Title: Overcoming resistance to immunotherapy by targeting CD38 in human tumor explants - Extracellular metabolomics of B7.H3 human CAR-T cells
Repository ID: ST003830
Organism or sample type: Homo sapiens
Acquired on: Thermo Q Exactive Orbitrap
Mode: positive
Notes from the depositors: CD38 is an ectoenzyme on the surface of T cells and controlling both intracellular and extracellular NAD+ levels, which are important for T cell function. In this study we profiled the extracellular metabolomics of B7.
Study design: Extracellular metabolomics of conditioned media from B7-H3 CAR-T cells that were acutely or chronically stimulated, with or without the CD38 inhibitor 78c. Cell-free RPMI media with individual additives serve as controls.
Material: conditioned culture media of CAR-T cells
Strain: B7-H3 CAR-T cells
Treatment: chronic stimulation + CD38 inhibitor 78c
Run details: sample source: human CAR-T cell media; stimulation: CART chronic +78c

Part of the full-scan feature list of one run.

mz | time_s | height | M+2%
112.087 | 30 | 7.6e6 | -
137.082 | 30 | 5.1e6 | 14
140.082 | 30 | 4.1e6 | -
171.113 | 79 | 4.1e6 | -
654.332 | 96 | 4.1e6 | 8
393.286 | 104 | 9.8e6 | 3
432.238 | 106 | 3.1e7 | 4
376.259 | 106 | 4.0e6 | -
415.212 | 108 | 6.3e7 | -
409.179 | 108 | 1.0e7 | 4
112.087 | 108 | 5.9e6 | -
119.086 | 108 | 5.9e6 | -
137.082 | 108 | 4.1e6 | -
149.060 | 109 | 6.7e7 | -
315.123 | 109 | 1.8e7 | 3
332.149 | 109 | 1.5e7 | 3
218.139 | 110 | 9.4e6 | -
163.075 | 110 | 5.3e6 | 13
118.065 | 110 | 4.2e6 | -
106.014 | 110 | 4.0e6 | -
367.132 | 114 | 1.4e7 | -
414.185 | 115 | 1.5e7 | -
369.079 | 115 | 4.6e6 | -
160.048 | 118 | 2.4e7 | -
91.054 | 118 | 1.4e7 | -
335.106 | 121 | 2.0e9 | 4
160.043 | 121 | 1.4e9 | 5
176.071 | 121 | 7.6e8 | -
357.088 | 121 | 2.6e8 | 4
114.037 | 121 | 1.3e8 | 5
352.132 | 121 | 9.9e7 | 4
691.186 | 121 | 7.5e7 | 12
373.062 | 121 | 3.6e7 | 9
189.069 | 121 | 2.4e7 | 4
398.115 | 121 | 4.7e6 | -
520.333 | 121 | 4.5e6 | -
686.231 | 121 | 4.1e6 | -
307.111 | 122 | 3.7e7 | -
142.032 | 122 | 1.0e7 | -
161.042 | 122 | 9.6e6 | -
476.307 | 122 | 5.4e6 | -
438.169 | 122 | 4.9e6 | -
432.280 | 123 | 9.4e6 | -
388.254 | 125 | 1.4e7 | -
351.101 | 125 | 5.6e6 | -
309.126 | 126 | 3.2e8 | 4
228.159 | 126 | 6.3e7 | -
331.109 | 126 | 9.3e6 | -
343.295 | 126 | 5.5e6 | -
643.225 | 126 | 5.2e6 | 10
344.228 | 129 | 1.9e7 | -
427.153 | 129 | 1.6e7 | 3
167.118 | 129 | 6.0e6 | -
380.164 | 129 | 4.1e6 | -
198.113 | 130 | 1.6e7 | -
249.134 | 130 | 8.8e6 | 4
300.202 | 131 | 2.0e7 | 18
283.175 | 131 | 1.4e7 | -
250.107 | 131 | 7.7e6 | -
197.129 | 131 | 6.9e6 | -
190.119 | 131 | 4.2e6 | -
352.133 | 132 | 1.6e8 | 3
192.160 | 132 | 6.0e7 | -
180.102 | 132 | 4.2e7 | -
528.181 | 132 | 3.5e7 | 3
239.149 | 132 | 2.9e7 | -
216.123 | 132 | 2.0e7 | -
353.117 | 132 | 1.6e7 | 6
550.163 | 132 | 9.1e6 | -
256.175 | 132 | 6.6e6 | -
374.171 | 132 | 5.4e6 | -
374.115 | 132 | 4.5e6 | -
325.103 | 132 | 4.1e6 | -
454.111 | 133 | 8.7e6 | -
240.123 | 133 | 6.5e6 | -
215.139 | 133 | 4.0e6 | -
212.095 | 138 | 1.9e7 | -
239.066 | 139 | 4.2e7 | 1
195.123 | 139 | 1.5e7 | -
184.061 | 139 | 1.0e7 | -
515.170 | 139 | 7.7e6 | -
171.113 | 139 | 5.0e6 | -
139.123 | 142 | 2.6e7 | -
213.087 | 142 | 5.9e6 | -
114.091 | 145 | 9.6e6 | -
178.086 | 146 | 1.0e7 | -
141.066 | 146 | 6.8e6 | -
169.134 | 147 | 1.6e8 | -
214.108 | 147 | 1.4e7 | -
167.082 | 148 | 1.0e8 | -
160.076 | 148 | 6.1e7 | 1
125.107 | 148 | 4.2e6 | -
127.039 | 149 | 4.0e6 | -
181.026 | 152 | 1.2e7 | -
104.071 | 153 | 5.5e6 | -
172.133 | 153 | 5.1e6 | -
213.124 | 153 | 4.3e6 | -
125.071 | 156 | 2.4e7 | -
185.092 | 157 | 6.9e6 | -
155.118 | 159 | 2.0e7 | -
194.081 | 161 | 3.1e7 | -
151.097 | 161 | 7.9e6 | -
171.077 | 163 | 6.9e6 | 21
124.063 | 163 | 6.7e6 | -
183.077 | 164 | 3.9e6 | -
157.050 | 168 | 7.0e6 | -
137.071 | 168 | 4.3e6 | -
166.098 | 169 | 1.3e8 | -
156.066 | 170 | 9.2e7 | 1
111.055 | 170 | 8.7e6 | -
154.098 | 170 | 4.2e6 | -
149.071 | 171 | 1.5e7 | -
190.098 | 171 | 8.7e6 | -
167.101 | 172 | 1.1e7 | -
118.086 | 174 | 4.9e6 | -
83.060 | 175 | 7.6e6 | -
124.059 | 175 | 7.1e6 | -
79.021 | 176 | 2.4e7 | -
102.055 | 176 | 2.4e7 | -
155.082 | 177 | 3.0e7 | -
128.051 | 177 | 3.9e6 | -
79.021 | 179 | 3.9e7 | 5
97.076 | 179 | 5.9e6 | -
123.060 | 180 | 5.5e6 | -
243.098 | 182 | 1.3e8 | 1
134.081 | 182 | 2.7e7 | -
124.052 | 182 | 4.8e6 | -
123.055 | 183 | 7.1e8 | -
97.076 | 183 | 4.1e7 | -
125.071 | 183 | 1.2e7 | -
83.060 | 183 | 1.1e7 | -
167.093 | 184 | 3.2e7 | -
190.050 | 185 | 4.3e6 | -
425.138 | 186 | 1.6e7 | 5
246.170 | 187 | 1.4e7 | -
90.055 | 187 | 6.5e6 | -
97.076 | 189 | 1.3e8 | -
263.096 | 189 | 6.4e6 | 6
120.066 | 191 | 2.1e7 | 4
141.066 | 191 | 4.2e6 | -
140.082 | 191 | 3.9e6 | -
355.064 | 193 | 1.4e8 | 4
166.098 | 193 | 7.5e7 | -
192.087 | 193 | 2.1e7 | -
200.056 | 193 | 4.6e6 | -
212.103 | 194 | 1.8e7 | -
184.108 | 195 | 4.7e6 | -
113.071 | 197 | 1.8e7 | -
102.055 | 199 | 5.9e6 | -
187.072 | 199 | 4.6e6 | 20
259.129 | 205 | 5.7e6 | -
204.123 | 205 | 3.9e6 | -
185.092 | 212 | 9.3e7 | 1
207.074 | 212 | 4.8e6 | -
127.087 | 214 | 6.9e8 | -
169.061 | 214 | 8.0e6 | -
128.084 | 214 | 4.5e6 | -
109.076 | 215 | 5.1e7 | -
202.071 | 215 | 9.5e6 | 3
184.061 | 215 | 5.3e6 | -
200.056 | 219 | 6.9e6 | -
113.071 | 220 | 6.5e7 | -
95.060 | 220 | 9.3e6 | -
128.084 | 220 | 4.4e6 | -
232.154 | 222 | 2.9e7 | 1
199.080 | 223 | 3.9e6 | -
134.060 | 224 | 1.1e7 | -
170.081 | 226 | 4.8e8 | -
152.071 | 226 | 6.6e7 | -
347.141 | 226 | 6.0e6 | -
143.082 | 228 | 2.6e7 | -
168.066 | 228 | 2.6e7 | 14
150.055 | 229 | 1.4e7 | -
234.134 | 233 | 4.1e6 | -
150.076 | 235 | 7.5e6 | 13
335.106 | 240 | 1.4e8 | 4
215.066 | 240 | 4.5e6 | -
279.059 | 241 | 6.7e6 | -
127.087 | 245 | 6.5e6 | -
172.061 | 246 | 2.7e8 | 1
180.087 | 246 | 1.9e8 | -
257.077 | 246 | 5.4e7 | 1
154.050 | 246 | 1.5e7 | -
232.082 | 246 | 1.0e7 | -
137.046 | 246 | 8.3e6 | -
171.077 | 246 | 8.2e6 | -
251.078 | 246 | 5.2e6 | -
215.103 | 246 | 4.7e6 | -
112.051 | 246 | 4.6e6 | -
215.139 | 246 | 4.3e6 | -
252.108 | 246 | 3.9e6 | -
74.060 | 249 | 1.2e7 | -
83.060 | 249 | 7.2e6 | -
104.071 | 249 | 4.2e6 | -
181.090 | 250 | 1.2e7 | -
130.050 | 258 | 8.9e6 | -
112.039 | 259 | 5.4e6 | -
180.066 | 259 | 5.1e6 | -
125.071 | 261 | 8.0e6 | -
174.076 | 261 | 5.1e6 | -
